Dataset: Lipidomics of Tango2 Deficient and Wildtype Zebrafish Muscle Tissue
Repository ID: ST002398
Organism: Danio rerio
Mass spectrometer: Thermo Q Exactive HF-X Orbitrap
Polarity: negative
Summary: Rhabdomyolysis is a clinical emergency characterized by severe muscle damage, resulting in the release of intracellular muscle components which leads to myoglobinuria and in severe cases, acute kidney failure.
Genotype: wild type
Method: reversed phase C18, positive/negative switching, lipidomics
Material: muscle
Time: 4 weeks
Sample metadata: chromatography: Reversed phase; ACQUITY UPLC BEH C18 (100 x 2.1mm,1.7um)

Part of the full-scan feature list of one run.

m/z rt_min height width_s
1566.0648 8.93 2.0e6 9
1564.0458 8.93 1.7e6 7
1552.0624 8.93 1.2e6 8
223.0284 8.93 5.5e5 25
838.0867 8.93 5.4e5 20
843.0645 8.93 5.0e5 58
649.5793 8.93 4.2e5 29
461.0038 8.93 4.0e5 14
1591.0623 8.95 3.0e6 10
880.5742 8.95 2.9e6 8
1666.0919 8.95 2.7e6 7
853.5744 8.95 9.5e5 9
1541.0518 8.95 9.4e5 9
1511.0669 8.95 8.8e5 7
904.5203 8.95 7.8e5 8
1661.0722 8.95 7.2e5 9
648.0476 8.95 5.8e5 14
732.5279 8.95 5.7e5 6
1711.0902 8.95 5.6e5 8
854.0918 8.95 4.8e5 37
474.2873 8.95 4.3e5 16
748.5180 8.97 3.0e6 9
551.5060 8.97 2.6e6 8
854.5576 8.97 2.5e6 8
1616.0797 8.97 2.2e6 10
688.4935 8.97 1.9e6 12
686.5231 8.97 1.8e6 8
1578.0755 8.97 1.7e6 6
1604.0893 8.97 1.5e6 9
1618.0875 8.97 1.4e6 12
692.4678 8.97 1.2e6 5
828.5790 8.97 1.1e6 17
369.3381 8.97 1.0e6 10
844.5555 8.97 1.0e6 8
828.5240 8.97 9.7e5 9
588.4684 8.97 8.8e5 10
888.5409 8.97 4.3e5 5
325.1847 8.97 3.8e5 12
890.5743 8.99 3.3e6 6
623.5645 8.99 4.4e5 10
